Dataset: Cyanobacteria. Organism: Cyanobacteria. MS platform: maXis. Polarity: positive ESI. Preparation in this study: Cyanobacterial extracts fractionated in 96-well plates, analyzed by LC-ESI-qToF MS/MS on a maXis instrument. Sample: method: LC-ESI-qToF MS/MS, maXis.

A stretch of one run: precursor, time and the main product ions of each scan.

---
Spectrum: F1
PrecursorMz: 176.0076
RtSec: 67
mz_values: [156.9637, 148.0056, 147.0035, 146.0062, 144.9835, 140.0124, 138.0011, 137.0020, 125.0114, 117.0040, 116.0323, 116.0055, 107.9977, 107.0006, 101.0339, 101.0036, 98.9937, 97.9941]
intensity_values: [854, 869, 766, 6553, 839, 766, 1738, 6938, 1193, 1399, 839, 4153, 766, 10000, 736, 2991, 1738, 8174]

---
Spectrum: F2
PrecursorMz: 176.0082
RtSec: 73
mz_values: [156.9637, 146.0057, 144.9882, 140.0066, 138.9979, 138.0018, 137.0735, 137.0009, 134.9525, 117.0012, 116.0055, 115.0803, 115.0055, 114.9842, 107.9969, 107.0005, 101.0039, 97.9944]
intensity_values: [895, 2285, 586, 712, 597, 1057, 666, 5581, 999, 597, 3650, 643, 700, 861, 1182, 5039, 3203, 10000]

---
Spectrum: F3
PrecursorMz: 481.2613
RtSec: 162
mz_values: [481.2638, 479.1879, 440.6741, 394.1425, 372.0996, 367.8809, 361.9538, 342.0275, 332.1145, 327.0345, 313.1765, 297.0369, 263.0863, 237.1137, 232.0738, 211.0939, 207.1038, 195.0960]
intensity_values: [10000, 1263, 768, 742, 664, 729, 794, 768, 768, 703, 690, 690, 664, 768, 677, 1146, 794, 677]

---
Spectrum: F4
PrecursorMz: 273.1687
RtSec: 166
mz_values: [271.2050, 271.0870, 243.0515, 228.0855, 227.1936, 216.0775, 215.0256, 210.0179, 203.0931, 197.0863, 196.0975, 195.0999, 194.9900, 182.0071, 181.0337, 180.0470, 119.8907, 105.0721]
intensity_values: [552, 704, 584, 530, 552, 541, 563, 519, 693, 1061, 1862, 10000, 876, 541, 563, 541, 574, 563]

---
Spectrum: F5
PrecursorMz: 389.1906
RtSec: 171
mz_values: [389.1952, 387.1423, 355.1879, 351.1336, 334.1587, 320.1062, 234.9898, 219.0798, 218.0851, 217.0809, 211.0630, 203.0787, 195.0997, 190.0578, 189.0932, 171.0345, 166.0710, 159.0425]
intensity_values: [1041, 959, 793, 810, 876, 810, 843, 793, 1967, 10000, 926, 777, 1372, 777, 793, 859, 793, 876]

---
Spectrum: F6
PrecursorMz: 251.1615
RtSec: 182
mz_values: [251.1623, 249.1440, 249.1146, 245.7366, 241.1068, 233.1495, 219.0945, 218.0774, 196.1749, 192.0746, 187.0491, 179.1082, 163.1476, 163.0560, 161.0936, 147.0784, 138.9699, 128.0691]
intensity_values: [10000, 2532, 1713, 1202, 947, 1366, 2076, 1002, 2058, 1038, 1147, 1057, 947, 984, 2695, 1293, 929, 929]

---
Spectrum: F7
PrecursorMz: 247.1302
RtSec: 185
mz_values: [247.1293, 245.0939, 229.1165, 217.0029, 210.0524, 205.1236, 181.0551, 176.0792, 173.0893, 171.0607, 168.9134, 167.1502, 157.1010, 153.0636, 145.0650, 139.8205, 123.0074, 116.9690]
intensity_values: [10000, 1061, 712, 768, 768, 1215, 726, 726, 824, 796, 656, 852, 768, 880, 824, 712, 768, 740]

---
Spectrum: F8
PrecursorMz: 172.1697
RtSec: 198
mz_values: [172.1702, 169.0751, 166.0172, 163.1103, 162.9949, 152.9896, 139.0154, 134.9765, 132.0408, 131.1585, 131.0456, 131.0114, 130.1575, 127.0687, 119.0379, 116.1116, 109.1041, 107.0854]
intensity_values: [10000, 859, 807, 1368, 772, 632, 859, 2333, 1035, 649, 1140, 632, 859, 719, 807, 947, 895, 684]

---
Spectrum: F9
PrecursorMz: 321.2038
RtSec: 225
mz_values: [321.2038, 319.2162, 304.1967, 281.1537, 267.2081, 259.1206, 240.9845, 217.0822, 212.9934, 197.0995, 196.1038, 195.0997, 180.9803, 162.9713, 140.1408, 136.0805, 134.9753, 107.0855]
intensity_values: [10000, 334, 166, 204, 248, 166, 213, 172, 162, 226, 563, 7700, 248, 509, 181, 172, 166, 162]

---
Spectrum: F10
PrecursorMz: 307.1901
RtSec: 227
mz_values: [307.1909, 305.2139, 305.1573, 270.8646, 250.8991, 248.9659, 247.1742, 230.2509, 219.1393, 208.0586, 199.0465, 191.1481, 190.0995, 167.0723, 153.1377, 140.1150, 131.0869, 114.1026]
intensity_values: [10000, 827, 1880, 752, 887, 767, 933, 1188, 3428, 767, 1143, 722, 767, 722, 782, 752, 752, 842]

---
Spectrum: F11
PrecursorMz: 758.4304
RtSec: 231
mz_values: [707.1904, 674.3275, 652.1348, 555.2528, 440.1884, 439.1989, 438.1950, 437.1919, 404.1695, 367.2198, 326.0590, 321.2076, 314.9392, 303.1212, 288.9218, 217.0790, 215.1130, 167.1089]
intensity_values: [679, 756, 695, 587, 648, 1065, 4521, 10000, 710, 648, 555, 617, 756, 648, 555, 741, 633, 587]

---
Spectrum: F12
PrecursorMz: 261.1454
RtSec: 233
mz_values: [261.1452, 259.1311, 250.1242, 238.1157, 220.1015, 208.0700, 207.1581, 201.0846, 191.0638, 181.0800, 180.0499, 177.0845, 173.1393, 157.0937, 153.0712, 145.1012, 144.0363, 113.0590]
intensity_values: [10000, 1772, 426, 393, 685, 552, 460, 393, 468, 385, 426, 401, 468, 385, 401, 401, 393, 393]

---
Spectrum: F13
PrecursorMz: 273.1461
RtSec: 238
mz_values: [273.1459, 271.1308, 255.1756, 231.1762, 215.1465, 213.1588, 203.1039, 191.1392, 184.1235, 175.1104, 171.1187, 158.1037, 143.0798, 135.0812, 133.1007, 131.0821, 119.0875, 107.0846]
intensity_values: [10000, 3096, 939, 1089, 502, 660, 882, 595, 444, 545, 652, 710, 573, 1298, 466, 566, 430, 466]

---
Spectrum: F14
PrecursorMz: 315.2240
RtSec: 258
mz_values: [315.2253, 313.1689, 299.2406, 297.1980, 295.0669, 241.0941, 237.1278, 213.1296, 202.0959, 165.0876, 162.1396, 161.0947, 158.9590, 130.0904, 129.9883, 127.1180, 105.0683, 93.0693]
intensity_values: [10000, 1754, 663, 980, 774, 837, 679, 980, 663, 632, 632, 711, 900, 900, 663, 964, 663, 711]

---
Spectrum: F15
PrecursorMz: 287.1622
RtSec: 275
mz_values: [287.1626, 285.2834, 285.1888, 285.1429, 285.0812, 268.2953, 253.0910, 245.9390, 201.0868, 194.0958, 171.1412, 163.1091, 162.9694, 160.1362, 139.0096, 133.1040, 119.0834, 95.8566]
intensity_values: [10000, 615, 676, 1759, 442, 407, 451, 424, 399, 407, 511, 399, 416, 433, 424, 390, 390, 442]

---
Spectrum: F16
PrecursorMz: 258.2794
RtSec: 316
mz_values: [258.2804, 256.2677, 241.1350, 239.1457, 231.1166, 227.0620, 197.1585, 195.1793, 194.9708, 189.1676, 185.1597, 181.9617, 147.1148, 135.1142, 127.1116, 127.0802, 123.0760, 115.0784]
intensity_values: [10000, 704, 454, 620, 602, 500, 417, 518, 417, 444, 509, 454, 472, 435, 444, 574, 463, 444]

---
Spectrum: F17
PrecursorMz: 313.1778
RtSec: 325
mz_values: [313.1783, 311.1923, 309.1738, 299.7094, 299.2132, 293.1831, 290.3513, 290.2065, 280.2398, 273.9651, 265.1785, 249.1490, 237.1397, 223.0429, 188.0194, 181.1006, 177.9752, 164.0945]
intensity_values: [10000, 171, 608, 306, 434, 167, 189, 374, 167, 206, 181, 174, 181, 189, 171, 174, 174, 316]

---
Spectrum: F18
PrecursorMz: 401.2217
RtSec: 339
mz_values: [401.2244, 399.2138, 383.2025, 361.2364, 354.1573, 328.1900, 327.1848, 309.1749, 301.1804, 297.1734, 295.1115, 281.1867, 279.1589, 275.1158, 273.1551, 263.1616, 245.1626, 195.1038]
intensity_values: [10000, 1653, 751, 851, 785, 1219, 1318, 1653, 768, 935, 801, 868, 1135, 785, 785, 1553, 751, 734]

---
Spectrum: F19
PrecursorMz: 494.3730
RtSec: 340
mz_values: [463.2781, 339.2509, 338.7510, 337.2473, 336.7446, 336.2416, 327.7379, 327.2364, 327.1880, 318.7344, 318.2331, 309.2277, 309.1743, 304.2190, 291.1639, 178.1079, 169.1060, 134.0725]
intensity_values: [571, 891, 633, 1238, 6226, 10000, 667, 1231, 558, 1047, 1680, 823, 646, 422, 517, 653, 1034, 422]

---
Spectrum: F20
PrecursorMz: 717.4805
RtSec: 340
mz_values: [717.4764, 626.4506, 625.4330, 579.3960, 419.2273, 405.2414, 403.2418, 402.2242, 401.2212, 400.2187, 399.2122, 383.2064, 340.2504, 339.2495, 327.1830, 310.1697, 309.1704, 291.1581]
intensity_values: [1470, 482, 384, 409, 488, 707, 518, 2195, 10000, 384, 1219, 591, 683, 561, 2048, 628, 2952, 378]

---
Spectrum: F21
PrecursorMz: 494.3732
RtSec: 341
mz_values: [418.2084, 376.7154, 337.2448, 336.7430, 336.2412, 327.7310, 327.2371, 327.1828, 319.2353, 318.7323, 318.2309, 310.1713, 309.7277, 309.2280, 309.1719, 304.2167, 225.2205, 169.1118]
intensity_values: [437, 366, 1962, 3948, 10000, 412, 1600, 782, 513, 1169, 1123, 483, 442, 625, 828, 569, 447, 366]

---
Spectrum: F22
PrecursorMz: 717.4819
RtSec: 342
mz_values: [717.4800, 419.2308, 403.2361, 402.2225, 401.2822, 401.2207, 399.2203, 383.2090, 350.1977, 345.1949, 340.2504, 339.2488, 328.1817, 327.1841, 310.1754, 309.1724, 291.1617, 225.1130]
intensity_values: [531, 1614, 865, 1908, 612, 10000, 956, 623, 380, 359, 344, 1750, 430, 1979, 370, 2040, 364, 344]

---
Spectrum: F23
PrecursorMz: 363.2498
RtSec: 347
mz_values: [363.2497, 361.2360, 361.1781, 345.2526, 321.1364, 293.2411, 228.1155, 227.0526, 222.0067, 169.1011, 159.1105, 158.9699, 151.1152, 148.9500, 148.1204, 109.0987, 107.0566, 102.9312]
intensity_values: [10000, 2922, 963, 845, 861, 760, 845, 861, 760, 861, 912, 1081, 980, 794, 726, 794, 743, 811]

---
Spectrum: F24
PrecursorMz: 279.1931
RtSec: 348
mz_values: [279.1938, 277.2158, 277.1807, 235.2099, 233.8988, 233.1567, 231.1717, 217.1915, 203.1496, 195.0983, 187.1088, 179.1798, 175.1085, 151.1244, 151.0510, 137.1247, 135.1115, 123.1150]
intensity_values: [10000, 831, 936, 468, 457, 509, 696, 468, 509, 1257, 499, 478, 457, 457, 634, 478, 478, 540]

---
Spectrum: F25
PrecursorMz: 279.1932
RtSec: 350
mz_values: [279.1930, 277.2119, 239.0404, 231.1795, 220.1806, 217.1865, 203.1856, 195.1001, 184.8858, 179.1799, 162.9720, 149.0981, 148.1227, 147.1144, 146.1071, 137.0991, 121.1009, 105.0765]
intensity_values: [10000, 826, 588, 739, 576, 601, 626, 1014, 588, 651, 576, 676, 651, 851, 576, 651, 601, 676]

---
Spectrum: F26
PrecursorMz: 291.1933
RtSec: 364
mz_values: [291.1937, 289.1866, 289.1355, 273.1549, 265.0647, 256.1174, 253.1986, 249.1424, 208.0666, 187.1496, 178.1662, 173.1545, 161.1401, 160.1318, 158.1202, 149.0234, 134.1117, 68.8891]
intensity_values: [10000, 624, 338, 338, 338, 338, 338, 358, 352, 338, 365, 418, 338, 717, 365, 392, 338, 332]

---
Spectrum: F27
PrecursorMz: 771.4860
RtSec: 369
mz_values: [771.4842, 683.2726, 618.0917, 529.2141, 495.8844, 493.2818, 403.0662, 401.2741, 394.9957, 321.1508, 293.2002, 282.9853, 259.1141, 235.0755, 188.0658, 176.1506, 135.0030, 132.9849]
intensity_values: [10000, 779, 875, 742, 856, 742, 798, 779, 723, 817, 742, 931, 912, 760, 742, 856, 760, 875]

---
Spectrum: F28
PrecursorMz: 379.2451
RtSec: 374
mz_values: [361.1037, 309.1818, 302.1475, 301.1400, 291.1504, 275.9320, 249.1459, 237.1551, 219.1381, 218.1685, 193.0854, 185.0241, 175.0745, 167.0344, 159.1105, 158.9675, 151.0757, 141.0871]
intensity_values: [840, 821, 1399, 10000, 914, 933, 914, 933, 840, 1026, 933, 821, 895, 840, 858, 858, 1026, 989]

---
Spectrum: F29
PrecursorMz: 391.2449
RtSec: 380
mz_values: [391.2454, 389.3199, 389.2631, 388.2604, 353.1953, 351.1597, 329.1677, 328.8645, 312.3133, 306.1765, 299.2044, 247.1266, 231.1432, 219.1040, 219.0834, 206.9457, 187.0707, 178.1185]
intensity_values: [10000, 551, 1135, 848, 1035, 485, 529, 485, 496, 496, 474, 463, 507, 606, 540, 474, 496, 474]

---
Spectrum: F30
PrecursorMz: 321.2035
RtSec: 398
mz_values: [321.2037, 319.2217, 319.1868, 319.1408, 283.2667, 283.2097, 275.1986, 274.1794, 269.1539, 232.9292, 220.0953, 213.0747, 181.0900, 181.0124, 177.0949, 173.0998, 135.0863, 125.0644]
intensity_values: [10000, 1824, 443, 662, 334, 385, 327, 320, 320, 356, 334, 378, 421, 312, 320, 400, 371, 320]

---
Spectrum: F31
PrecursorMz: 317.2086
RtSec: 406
mz_values: [317.2088, 315.2254, 315.1962, 315.1461, 315.1048, 310.7502, 301.2253, 283.1525, 263.1146, 255.1751, 237.1681, 235.1150, 174.1303, 169.1010, 162.0789, 157.1009, 135.1139, 125.0932]
intensity_values: [10000, 5649, 1170, 917, 1290, 692, 638, 625, 652, 1676, 984, 851, 784, 612, 665, 612, 718, 665]

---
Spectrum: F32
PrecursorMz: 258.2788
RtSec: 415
mz_values: [258.2791, 256.3024, 256.2631, 256.1941, 256.0953, 256.0699, 241.2736, 239.1791, 239.1421, 213.1704, 202.0817, 192.9000, 189.1602, 174.1277, 131.0876, 109.0966, 91.8942, 65.9996]
intensity_values: [10000, 637, 1050, 671, 602, 826, 671, 792, 740, 757, 637, 637, 775, 637, 981, 826, 878, 930]

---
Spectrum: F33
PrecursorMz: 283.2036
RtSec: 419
mz_values: [283.2011, 281.2336, 267.1559, 265.2401, 252.2150, 245.1472, 235.2006, 235.1335, 223.1499, 202.1752, 199.0125, 198.9395, 195.1151, 186.1357, 151.1099, 123.1244, 123.0427, 109.0988]
intensity_values: [5522, 5674, 7612, 6270, 6270, 5522, 10000, 7612, 5972, 6567, 5522, 7163, 5225, 7314, 6567, 8955, 6416, 7759]

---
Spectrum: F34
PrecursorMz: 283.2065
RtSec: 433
mz_values: [281.1921, 265.2525, 265.1942, 240.1215, 239.1417, 236.9707, 235.2085, 235.1330, 233.1018, 228.1842, 223.0187, 221.1975, 209.1444, 197.1298, 161.1274, 147.1167, 141.0726, 105.0682]
intensity_values: [10000, 3750, 5806, 4106, 3928, 5444, 8931, 3481, 4106, 4106, 3660, 4285, 4197, 3660, 4731, 3928, 3572, 3660]

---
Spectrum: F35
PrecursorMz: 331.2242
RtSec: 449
mz_values: [331.2236, 329.2493, 329.0902, 309.0293, 285.2254, 279.9593, 265.2037, 239.1847, 237.1790, 209.1327, 179.1077, 173.1372, 159.1176, 145.0970, 132.0886, 119.0876, 117.0727, 91.0583]
intensity_values: [10000, 978, 734, 510, 1060, 510, 500, 530, 520, 530, 500, 581, 632, 530, 489, 489, 530, 551]

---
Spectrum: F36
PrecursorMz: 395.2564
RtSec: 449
mz_values: [395.2544, 393.2053, 375.1678, 371.1273, 366.2282, 355.2173, 344.1789, 317.1889, 305.1162, 281.1361, 273.1776, 239.2001, 235.1451, 215.1797, 190.1480, 171.1228, 163.1115, 156.0770]
intensity_values: [10000, 2050, 512, 490, 524, 444, 444, 467, 547, 478, 467, 501, 444, 467, 535, 604, 501, 501]

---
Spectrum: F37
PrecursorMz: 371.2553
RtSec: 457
mz_values: [371.2571, 369.2793, 369.2357, 311.2282, 310.2220, 309.2197, 287.2344, 271.2437, 270.2353, 269.2259, 215.1830, 214.1629, 213.1614, 161.1316, 135.1183, 123.1158, 107.0877, 95.0893]
intensity_values: [10000, 418, 600, 424, 1361, 5400, 318, 206, 177, 418, 225, 190, 345, 288, 315, 253, 217, 171]

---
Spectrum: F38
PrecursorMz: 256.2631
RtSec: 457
mz_values: [256.2635, 224.1415, 217.1939, 215.1398, 205.1265, 193.0359, 175.1538, 171.1183, 163.8476, 161.1280, 154.9756, 142.1271, 138.0589, 133.0861, 131.0505, 102.1012]
intensity_values: [10000, 526, 479, 432, 619, 421, 502, 456, 409, 514, 432, 456, 491, 467, 573, 573]

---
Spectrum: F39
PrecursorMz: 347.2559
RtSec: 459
mz_values: [347.2568, 345.2367, 335.7219, 329.2488, 325.2088, 289.8533, 286.3098, 285.1760, 280.9636, 271.2117, 263.1764, 247.1271, 210.1161, 159.1156, 158.9701, 147.1171, 140.9620, 107.9709]
intensity_values: [10000, 276, 267, 242, 291, 242, 359, 305, 252, 238, 242, 267, 291, 330, 339, 334, 247, 262]

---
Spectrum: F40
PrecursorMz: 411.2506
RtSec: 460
mz_values: [411.2498, 394.2409, 393.2366, 366.2123, 365.2103, 353.2072, 347.2626, 341.2120, 335.1931, 324.2050, 323.1951, 307.2088, 283.1635, 244.1487, 243.1319, 204.1032, 203.1048, 163.0713]
intensity_values: [8315, 1272, 3923, 2732, 10000, 2262, 919, 2438, 1072, 2852, 1060, 1096, 1307, 1390, 1131, 1096, 3040, 989]

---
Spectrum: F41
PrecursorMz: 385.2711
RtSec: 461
mz_values: [385.2714, 383.2469, 368.2635, 367.2593, 343.1394, 341.2072, 311.2334, 300.2037, 299.1992, 280.2332, 259.1641, 258.1545, 243.1799, 217.1237, 182.0823, 179.0735, 149.0812, 147.0783]
intensity_values: [10000, 1379, 1196, 3472, 1218, 3127, 1564, 1586, 1494, 1379, 3081, 1356, 1816, 2000, 1241, 1172, 1265, 1149]

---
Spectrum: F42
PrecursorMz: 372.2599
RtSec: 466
mz_values: [372.2584, 370.2471, 353.2511, 329.9111, 325.2111, 308.2179, 295.1244, 230.1723, 221.1557, 209.1268, 201.1259, 183.1143, 174.1429, 169.1083, 159.1174, 143.0843, 130.0742, 121.1006]
intensity_values: [10000, 2968, 2227, 2139, 2182, 2445, 2271, 2445, 2096, 2575, 2400, 2096, 2227, 2925, 7901, 3755, 2139, 4323]

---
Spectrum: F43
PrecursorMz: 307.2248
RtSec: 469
mz_values: [307.2233, 305.1972, 305.1560, 304.1237, 261.2250, 223.1708, 209.1535, 179.1508, 178.1267, 172.0984, 163.1705, 159.1181, 149.1323, 145.1010, 137.0970, 109.1033, 106.0726, 91.0548]
intensity_values: [10000, 487, 2350, 659, 535, 525, 535, 506, 544, 611, 468, 516, 726, 506, 621, 487, 506, 497]

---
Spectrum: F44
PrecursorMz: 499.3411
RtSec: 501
mz_values: [499.3433, 497.3485, 497.2654, 481.3593, 467.3453, 445.3476, 420.2303, 418.8810, 387.2582, 365.2619, 349.1894, 307.2264, 273.1451, 264.9222, 228.9546, 226.9496, 205.1230, 176.1292]
intensity_values: [10000, 2832, 1547, 1438, 1852, 1111, 1046, 1089, 1024, 1874, 1329, 2070, 1089, 1024, 1024, 1852, 1220, 1068]

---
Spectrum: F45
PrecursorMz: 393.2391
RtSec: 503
mz_values: [368.2385, 358.3153, 345.0179, 339.2163, 329.1675, 325.1992, 324.8774, 315.1509, 307.1956, 275.1584, 254.1463, 247.1421, 240.9086, 240.2665, 236.1321, 177.1634, 169.1086, 155.0445]
intensity_values: [7626, 7797, 7626, 8134, 7797, 10000, 8984, 8813, 7626, 7968, 8305, 7626, 7626, 7626, 8984, 9321, 7626, 7289]

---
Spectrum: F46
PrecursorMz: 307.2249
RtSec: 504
mz_values: [307.2233, 305.1574, 279.2309, 269.2383, 264.2424, 258.9024, 245.1563, 230.1699, 223.2032, 207.1719, 188.9564, 165.1311, 164.0459, 159.1329, 131.9653, 121.0637, 97.0979, 45.0620]
intensity_values: [10000, 5928, 737, 837, 687, 804, 854, 1055, 737, 837, 905, 821, 720, 770, 687, 687, 787, 921]

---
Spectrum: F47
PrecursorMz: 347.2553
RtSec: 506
mz_values: [347.2551, 345.2405, 333.2936, 332.9595, 315.2397, 309.2786, 307.2030, 307.0948, 287.1958, 277.1234, 268.2109, 239.2314, 221.1505, 218.1272, 204.1552, 187.1525, 178.1186, 175.1456]
intensity_values: [10000, 1455, 284, 358, 438, 277, 512, 277, 296, 277, 271, 271, 296, 277, 277, 308, 321, 358]

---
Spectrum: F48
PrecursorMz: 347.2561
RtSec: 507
mz_values: [347.2565, 345.2368, 345.1562, 345.0780, 329.1612, 278.1086, 247.2002, 246.8644, 207.1781, 201.1692, 184.0968, 175.1458, 175.1063, 174.0308, 167.0835, 163.1147, 154.0404, 151.0709]
intensity_values: [10000, 135, 124, 116, 118, 113, 237, 116, 110, 133, 181, 118, 113, 113, 152, 138, 124, 150]

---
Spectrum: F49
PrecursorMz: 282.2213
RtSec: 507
mz_values: [282.2234, 280.2002, 267.1885, 266.1845, 242.2457, 241.2152, 237.2105, 227.1606, 226.1605, 217.1909, 211.1531, 209.1969, 189.1635, 139.1484, 134.1189, 134.0962]
intensity_values: [10000, 737, 553, 660, 568, 584, 553, 584, 568, 645, 707, 784, 538, 737, 753, 1859]

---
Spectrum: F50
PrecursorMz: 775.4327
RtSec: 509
mz_values: [402.2102, 401.2076, 400.2130, 399.2114]
intensity_values: [442, 1211, 1987, 10000]

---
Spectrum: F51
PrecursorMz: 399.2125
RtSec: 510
mz_values: [399.2126, 156.1377]
intensity_values: [10000, 76]

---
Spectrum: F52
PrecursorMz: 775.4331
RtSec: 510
mz_values: [401.2092, 400.2137, 399.2101]
intensity_values: [1254, 2017, 10000]

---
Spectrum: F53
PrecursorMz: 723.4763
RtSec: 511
mz_values: [589.1163, 569.3441, 562.3752, 494.8248, 471.1461, 442.2824, 401.2088, 400.2121, 399.2102, 348.2576, 347.2729, 335.2617, 319.9742, 273.3259, 265.1683, 243.0707, 173.0759, 129.0708]
intensity_values: [277, 266, 333, 254, 294, 266, 1842, 2803, 10000, 418, 254, 254, 266, 260, 288, 277, 254, 288]

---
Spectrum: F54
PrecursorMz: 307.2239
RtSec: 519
mz_values: [307.2247, 305.2065, 305.1565, 285.1653, 272.1625, 264.2100, 263.1694, 260.1945, 259.2323, 258.8575, 231.0948, 172.0981, 159.1153, 147.1168, 144.0813, 139.0166, 132.9480, 109.0654]
intensity_values: [10000, 525, 7261, 480, 514, 458, 480, 503, 469, 760, 670, 592, 503, 503, 592, 447, 503, 458]

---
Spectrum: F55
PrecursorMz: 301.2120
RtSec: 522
mz_values: [301.2108, 299.2372, 287.1585, 276.2624, 259.2552, 258.2501, 257.2469, 244.1384, 240.2379, 239.2368, 238.2226, 193.9268, 166.1685, 145.0984, 133.1041, 127.0507, 105.0581, 96.0867]
intensity_values: [10000, 706, 972, 1050, 674, 7334, 3511, 956, 1317, 894, 690, 941, 690, 1019, 1144, 643, 706, 690]

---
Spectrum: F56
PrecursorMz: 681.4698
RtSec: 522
mz_values: [681.4715, 586.4340, 549.3878, 549.3516, 523.0323, 498.3156, 479.3074, 477.3356, 413.3496, 399.2549, 359.2203, 331.2147, 284.1747, 281.1933, 245.1565, 219.0952, 187.8009, 177.0920]
intensity_values: [10000, 995, 1231, 1180, 1147, 1316, 995, 978, 1012, 1012, 1147, 961, 944, 961, 1028, 944, 1079, 911]

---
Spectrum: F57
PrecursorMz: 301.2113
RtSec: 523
mz_values: [301.2109, 285.2155, 259.2505, 258.2496, 257.2471, 243.2000, 242.1396, 240.2405, 231.0795, 216.2058, 207.1746, 187.1767, 183.1254, 165.1028, 141.1743, 131.0910, 95.0942, 87.0766]
intensity_values: [10000, 349, 623, 2155, 1853, 349, 342, 909, 328, 424, 568, 390, 321, 390, 403, 403, 376, 417]

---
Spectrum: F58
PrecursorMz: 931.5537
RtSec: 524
mz_values: [931.5525, 929.5300, 928.5970, 927.6345, 927.5809, 479.2679, 477.2920, 475.2894, 462.2504, 395.1799, 378.1733, 364.2065, 329.1726, 301.2146, 295.1279, 243.1379, 215.1069, 175.1137]
intensity_values: [10000, 1028, 798, 847, 859, 907, 701, 677, 677, 798, 1113, 665, 1028, 1499, 1016, 895, 1124, 689]

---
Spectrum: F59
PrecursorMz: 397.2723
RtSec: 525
mz_values: [397.2719, 393.2071, 366.7235, 357.1480, 353.2601, 334.1800, 333.1674, 326.2129, 313.1595, 292.1167, 282.1414, 226.1024, 226.0575, 194.0263, 180.7896, 167.0674, 156.9908, 131.9628]
intensity_values: [10000, 997, 889, 874, 1104, 813, 997, 844, 1028, 936, 828, 813, 798, 813, 813, 859, 767, 874]

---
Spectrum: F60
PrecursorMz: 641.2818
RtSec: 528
mz_values: [641.2794, 639.4069, 639.2637, 606.4001, 591.3796, 555.3698, 532.3389, 475.3331, 437.1827, 396.2462, 387.7271, 300.1932, 299.2697, 299.1699, 226.9529, 189.1616, 181.1299, 165.1694]
intensity_values: [10000, 4128, 871, 676, 811, 676, 751, 706, 691, 781, 811, 706, 691, 706, 2057, 766, 735, 691]

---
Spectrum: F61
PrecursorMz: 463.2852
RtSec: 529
mz_values: [461.3183, 444.3528, 431.0621, 430.2980, 394.2006, 393.2015, 386.2785, 385.8053, 384.1886, 360.0505, 324.1891, 305.1723, 281.2266, 242.2915, 225.2565, 192.9524, 177.1132, 135.0082]
intensity_values: [6667, 6235, 5946, 6813, 6524, 10000, 5220, 5220, 6088, 5652, 5220, 5363, 5652, 6088, 7392, 5220, 6813, 6667]

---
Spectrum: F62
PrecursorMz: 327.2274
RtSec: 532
mz_values: [327.2256, 325.2541, 286.3070, 285.2761, 284.2976, 284.2716, 266.2584, 263.2306, 253.1479, 235.2338, 232.1154, 224.2509, 217.1990, 186.1706, 168.1420, 163.1421, 157.1007, 107.0914]
intensity_values: [10000, 408, 887, 480, 1153, 582, 541, 398, 480, 480, 449, 500, 490, 449, 388, 408, 408, 378]

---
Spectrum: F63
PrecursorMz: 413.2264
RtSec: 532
mz_values: [413.2236, 411.3128, 372.2288, 370.2386, 355.2702, 353.2470, 349.1744, 346.2537, 326.2635, 301.1351, 271.1585, 268.1388, 261.0876, 254.1241, 245.0689, 155.1089, 129.9927, 126.0520]
intensity_values: [10000, 1067, 837, 983, 858, 1298, 983, 983, 1025, 858, 1067, 1193, 879, 858, 816, 837, 879, 983]

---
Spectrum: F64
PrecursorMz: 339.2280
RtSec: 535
mz_values: [339.2285, 337.1940, 337.1010, 322.2122, 321.2133, 314.2154, 303.2284, 241.1188, 239.0619, 215.0894, 193.1293, 171.0267, 167.0419, 164.9163, 153.0191, 144.0884, 112.9931, 57.9216]
intensity_values: [10000, 721, 1016, 928, 1267, 736, 781, 721, 634, 619, 751, 721, 604, 634, 589, 928, 634, 663]

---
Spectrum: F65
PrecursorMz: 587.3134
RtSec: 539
mz_values: [497.0005, 429.2175, 428.2132, 425.1988, 424.2011, 423.2175, 413.1872, 377.1740, 341.1441, 340.1371, 339.1360, 337.1469, 320.1666, 319.1302, 276.1561, 271.1664, 151.0715, 99.1144]
intensity_values: [298, 843, 2979, 273, 883, 273, 757, 308, 429, 2781, 10000, 298, 313, 358, 308, 500, 889, 267]

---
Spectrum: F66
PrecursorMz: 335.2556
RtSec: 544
mz_values: [335.2570, 333.3657, 333.2749, 333.2114, 333.1154, 319.1772, 315.1366, 294.2434, 275.1022, 272.9410, 258.2749, 253.9274, 232.1183, 175.0663, 168.0878, 135.1137, 129.9836, 101.0618]
intensity_values: [10000, 808, 507, 1137, 726, 630, 534, 493, 616, 603, 603, 616, 671, 548, 589, 699, 521, 767]

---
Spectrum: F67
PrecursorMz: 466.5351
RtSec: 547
mz_values: [466.5329, 463.3748, 463.2734, 446.3591, 446.2507, 445.3725, 381.1476, 308.3022, 303.0999, 284.9466, 240.2787, 215.0847, 213.8942, 185.1265, 176.9938, 165.0619, 121.0789, 97.1116]
intensity_values: [10000, 1472, 1423, 842, 793, 1748, 842, 760, 760, 793, 858, 728, 809, 728, 842, 874, 1052, 728]

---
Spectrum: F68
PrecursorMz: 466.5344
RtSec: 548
mz_values: [466.5342, 464.7928, 464.2874, 463.7795, 463.3749, 463.2940, 463.2098, 446.3717, 445.3734, 418.3668, 386.2473, 282.0516, 243.1443, 183.0960, 177.0902, 166.0941, 142.1575, 128.9534]
intensity_values: [10000, 420, 667, 640, 963, 915, 351, 798, 392, 557, 406, 378, 358, 358, 406, 358, 468, 385]

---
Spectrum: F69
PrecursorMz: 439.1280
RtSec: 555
mz_values: [439.1264, 437.3403, 437.2342, 437.1302, 376.3298, 369.1445, 369.0986, 327.2280, 277.1797, 210.1676, 182.9416, 177.1636, 160.1223, 159.0903, 158.9673, 137.1317, 123.1177, 111.0825]
intensity_values: [10000, 1516, 4084, 6118, 814, 850, 1017, 924, 3215, 1072, 887, 869, 887, 869, 961, 850, 814, 1072]

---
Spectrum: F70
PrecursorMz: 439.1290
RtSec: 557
mz_values: [439.1289, 437.3323, 437.2962, 437.2409, 437.1307, 353.2484, 322.8726, 311.2036, 307.1720, 278.1856, 277.1771, 272.2420, 262.1057, 207.2153, 184.9403, 182.9411, 176.1534, 169.1220]
intensity_values: [10000, 1356, 837, 3518, 6973, 519, 500, 538, 529, 750, 2605, 558, 481, 500, 760, 702, 519, 548]

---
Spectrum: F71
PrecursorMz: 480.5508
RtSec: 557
mz_values: [480.5557, 478.3507, 478.3070, 477.4889, 477.3609, 374.2139, 353.2447, 343.1361, 294.1726, 265.9605, 258.2821, 254.2709, 251.9215, 236.9654, 177.1639, 176.1165, 130.0794, 122.0910]
intensity_values: [10000, 972, 972, 1019, 1366, 1180, 995, 995, 1436, 949, 1320, 949, 1065, 1180, 1088, 1204, 1111, 1042]

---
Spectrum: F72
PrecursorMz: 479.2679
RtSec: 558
mz_values: [479.2683, 477.3120, 463.3464, 435.7813, 395.1890, 345.1177, 324.8129, 305.2557, 299.2615, 266.7393, 243.1224, 226.2553, 225.2266, 215.1858, 213.1702, 199.0964, 193.9905, 161.0820]
intensity_values: [10000, 1715, 1632, 1632, 1715, 2468, 1632, 2051, 1632, 1674, 2385, 1799, 1715, 1967, 1967, 2218, 1882, 2427]

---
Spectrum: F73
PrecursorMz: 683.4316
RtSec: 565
mz_values: [683.4305, 681.5082, 681.3912, 664.5268, 577.3640, 508.1457, 492.4012, 476.1918, 385.2732, 373.2159, 331.2502, 245.1465, 243.1469, 241.2019, 223.0928, 217.0873, 189.0819, 137.1082]
intensity_values: [10000, 900, 826, 826, 957, 844, 826, 863, 882, 844, 919, 938, 938, 882, 882, 919, 882, 1069]

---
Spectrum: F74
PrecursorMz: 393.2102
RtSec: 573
mz_values: [393.2101, 391.2807, 391.1871, 390.2586, 362.1909, 350.3878, 339.6782, 331.2578, 325.2756, 323.1827, 306.8990, 251.0401, 227.0582, 199.1104, 166.0940, 149.0202, 148.1177, 137.0733]
intensity_values: [10000, 1921, 916, 988, 682, 808, 808, 1131, 682, 808, 700, 826, 808, 646, 880, 718, 682, 754]
